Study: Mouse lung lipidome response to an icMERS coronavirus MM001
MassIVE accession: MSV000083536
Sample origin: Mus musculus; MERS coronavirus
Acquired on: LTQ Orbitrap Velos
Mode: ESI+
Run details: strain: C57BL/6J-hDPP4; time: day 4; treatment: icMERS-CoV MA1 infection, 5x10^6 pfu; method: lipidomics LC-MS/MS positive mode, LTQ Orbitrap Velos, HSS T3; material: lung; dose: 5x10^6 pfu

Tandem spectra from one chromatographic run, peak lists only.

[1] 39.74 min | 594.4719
m/z|rel. int.
586.2355|0.04
585.4460|0.11
578.4552|0.05
577.6273|0.28
576.5686|1.00
563.5247|0.02
562.7545|0.06
559.4857|0.04
558.5513|0.06
550.6637|0.03
549.4770|0.06
547.4271|0.03
540.9777|0.03
539.5015|0.17
538.5109|0.08
537.3400|0.04
536.5444|0.07
534.3889|0.07
531.6315|0.08
520.2532|0.03
518.2306|0.04
507.4284|0.05
481.4727|0.03
470.8262|0.03
453.2526|0.04
426.6828|0.03
421.2036|0.03
397.4128|0.16
357.7352|0.03
328.9937|0.06
324.3957|0.03
312.3636|0.03
309.3607|0.03
299.3700|0.03
207.1801|0.03
184.0733|0.24

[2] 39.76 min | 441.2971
m/z|rel. int.
424.4582|0.50
423.4270|1.00
385.4079|0.22
383.4101|0.09
381.4017|0.22
357.3352|0.20
329.2748|0.08
315.2700|0.44
303.1664|0.08
287.3130|0.16
283.2814|0.16
269.2213|0.14
235.1425|0.09

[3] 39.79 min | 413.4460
m/z|rel. int.
375.7792|0.05
328.3473|0.14
302.1440|0.14
301.1404|1.00
300.2055|0.06
211.9143|0.05
189.0153|0.35
171.0052|0.07
150.1649|0.04
111.0440|0.11

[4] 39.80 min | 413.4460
m/z|rel. int.
397.3255|0.02
396.3226|0.34
395.3840|1.00
385.4656|0.05
377.4515|0.06
372.7997|0.07
371.2561|0.08
357.2806|0.06
355.3764|0.04
354.2531|0.08
353.3057|0.21
350.3773|0.03
341.3511|0.04
340.2184|0.04
339.2557|0.06
313.3364|0.14
303.2473|0.03
302.2584|0.05
301.2654|0.45
299.3329|0.05
287.3179|0.06
283.2170|0.02
275.3058|0.03
273.2187|0.07
271.3392|0.03
269.3114|0.19
258.3239|0.02
255.3109|0.33
228.1284|0.03
227.2404|0.04
129.0905|0.17
123.0995|0.02
109.1472|0.03

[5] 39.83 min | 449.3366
m/z|rel. int.
433.2545|0.06
432.3794|0.21
431.4365|1.00
413.4434|0.07
407.4118|0.04
404.2602|0.03
403.4915|0.05
393.3412|0.10
392.4417|0.02
391.3831|0.09
390.4340|0.05
389.3423|0.15
375.4176|0.06
361.4042|0.03
355.6894|0.02
346.1499|0.03
337.3894|0.05
335.3476|0.03
333.3657|0.03
331.2492|0.02
323.3687|0.02
313.9126|0.02
309.3224|0.03
308.3149|0.03
307.3829|0.02
299.2748|0.03
291.3379|0.04
290.2685|0.07
239.0257|0.03
193.2299|0.02
179.2170|0.02
151.1558|0.03
141.1276|0.05
137.1278|0.03
123.1520|0.03
99.1024|0.04

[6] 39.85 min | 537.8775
m/z|rel. int.
522.0726|0.06
521.2934|1.00
520.6556|0.52
519.5193|0.29
505.2507|0.43
504.4515|0.06
502.4582|0.02
493.7197|0.03
492.7333|0.04
491.4055|0.05
480.5594|0.06
479.2479|0.05
478.3115|0.07
477.3374|0.06
464.5488|0.03
436.8378|0.02
436.1423|0.02
420.0954|0.03
406.1966|0.07
397.4656|0.03
365.4459|0.04
338.3872|0.03
336.3483|0.02
298.9819|0.03
283.0732|0.11
282.0518|0.09
281.1139|0.14
254.2116|0.03
199.1360|0.03
175.1752|0.03

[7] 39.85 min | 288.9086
m/z|rel. int.
241.2483|0.14
227.2007|0.22
217.8853|0.20
166.0981|0.22
124.0874|0.22
111.9539|0.12
106.0863|1.00
102.8713|0.14

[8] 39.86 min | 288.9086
m/z|rel. int.
280.1980|0.22
272.2576|0.28
271.2122|1.00
253.2343|0.14
248.3140|0.04
247.1882|0.04
245.2474|0.08
244.2953|0.08
231.1121|0.28
229.1452|0.26
227.2246|0.08
193.2346|0.05
189.2018|0.05
188.0103|0.07
185.1690|0.05
183.2061|0.06
179.1366|0.03
177.2149|0.07
173.2147|0.08
171.0069|0.16
170.0564|0.05
167.1180|0.06
166.1790|0.44
165.1628|0.03
163.9407|0.07
156.1110|0.04
151.1899|0.05
147.1111|0.10
145.1782|0.04
135.0679|0.04
133.0989|0.04
114.1036|0.05
109.1075|0.05
107.0674|0.05
106.0535|0.73
99.0272|0.04

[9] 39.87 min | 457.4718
m/z|rel. int.
401.1878|1.00
345.1268|0.11
334.2830|0.07
324.8336|0.07
294.0958|0.07
276.7380|0.06
244.1688|0.06
203.1395|0.10
170.0642|0.08
152.9495|0.07
152.0508|0.07
149.0614|0.13
141.1442|0.07

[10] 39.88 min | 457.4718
m/z|rel. int.
448.4089|0.07
441.5182|0.12
440.4170|0.44
439.4297|1.00
423.1861|0.04
422.4634|0.06
416.3682|0.05
415.3175|0.06
413.3627|0.08
412.4420|0.15
402.3997|0.30
401.3298|0.72
400.4719|0.06
399.4869|0.15
398.3941|0.21
397.3498|0.23
394.3954|0.08
384.7045|0.04
373.0814|0.08
368.3387|0.05
357.6820|0.04
339.0762|0.08
337.3320|0.04
336.0692|0.04
335.2314|0.05
329.3188|0.04
324.7341|0.08
309.1826|0.04
253.2018|0.04
252.2873|0.04
211.1306|0.03
203.2462|0.11
195.1757|0.05
174.1606|0.04
151.1245|0.09
149.0411|0.03

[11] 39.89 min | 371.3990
m/z|rel. int.
356.2518|0.03
355.2051|0.54
354.2527|0.10
353.2915|0.51
336.3848|0.04
329.1652|0.04
327.3405|0.10
326.3743|0.15
325.3737|0.04
315.3774|0.06
313.1740|0.05
312.2411|0.04
311.2939|0.08
301.3757|0.04
270.8586|0.03
268.2535|0.09
259.1527|1.00
255.1930|0.02
253.2124|0.02
246.2051|0.02
245.2079|0.05
241.2105|0.21
223.1995|0.02
217.1898|0.04
213.2098|0.02
203.1631|0.07
189.0533|0.05
177.2228|0.03
147.1053|0.24
129.0764|0.26
111.1466|0.05
109.0164|0.02

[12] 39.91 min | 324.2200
m/z|rel. int.
307.3573|0.14
306.3493|0.42
296.3327|0.03
288.2804|0.05
279.0970|1.00
268.2542|0.05
265.2601|0.05
264.2465|0.11
253.2075|0.03
236.1015|0.04
222.2196|0.05
221.2321|0.03
210.0589|0.02
184.1064|0.04
181.0938|0.03
179.2259|0.03
155.1005|0.03
153.0931|0.03
